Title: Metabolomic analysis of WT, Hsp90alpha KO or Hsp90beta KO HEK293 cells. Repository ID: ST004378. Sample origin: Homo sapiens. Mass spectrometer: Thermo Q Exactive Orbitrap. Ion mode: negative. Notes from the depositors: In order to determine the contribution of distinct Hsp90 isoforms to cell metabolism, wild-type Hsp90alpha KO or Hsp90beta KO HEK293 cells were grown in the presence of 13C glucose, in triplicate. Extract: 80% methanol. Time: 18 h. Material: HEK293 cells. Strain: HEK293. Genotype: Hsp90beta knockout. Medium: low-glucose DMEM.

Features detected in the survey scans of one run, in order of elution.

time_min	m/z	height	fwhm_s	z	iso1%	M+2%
0.20	122.025	1.4e5	11	-	-	-
0.20	256.846	4.3e4	33	-	-	-
0.24	130.060	3.7e4	9	-	-	-
0.37	122.025	1.5e5	13	-	-	-
0.40	130.061	4.8e4	36	-	-	-
0.53	122.025	1.6e5	80	-	-	-
0.55	196.869	3.7e4	64	-	-	-
0.57	128.031	4.0e4	27	-	-	-
0.66	112.922	3.4e4	36	-	-	-
0.73	128.045	3.4e4	48	-	-	-
0.77	155.002	2.4e5	28	-	-	-
1.00	130.061	4.2e4	40	-	-	-
1.09	128.031	3.7e4	47	-	-	-
1.13	119.039	3.3e4	19	-	-	-
1.15	190.879	4.1e4	73	-	-	-
1.24	155.002	2.3e5	7	-	-	-
1.33	128.031	3.7e4	119	-	-	-
1.42	155.002	2.1e5	11	-	-	-
1.55	248.838	4.2e4	64	-	-	-
1.55	200.889	3.7e4	67	-	-	-
1.58	155.002	2.2e5	19	-	-	-
1.60	250.835	5.0e4	69	-	-	-
1.60	198.892	4.7e4	79	-	-	-
1.64	222.937	3.9e4	61	-	-	-
1.64	130.060	3.9e4	13	-	-	-
1.75	748.539	4.0e4	10	1	45	-
1.75	119.030	3.5e4	35	-	-	-
1.77	627.526	1.8e5	10	1	42	-
1.77	816.590	1.3e5	11	1	43	-
1.77	747.528	4.7e4	11	-	-	-
1.77	130.061	4.6e4	17	-	-	-
1.77	804.588	3.6e4	13	-	-	-
1.77	104.333	3.4e4	7	-	-	-
1.79	655.558	2.1e5	17	1	42	11
1.79	789.561	3.4e4	15	-	-	-
1.81	393.278	5.1e5	15	1	25	34
1.81	403.306	3.9e5	15	1	22	-
1.81	365.246	1.9e5	16	1	18	30
1.81	790.575	1.4e5	12	1	55	23
1.81	844.625	8.6e4	13	1	61	-
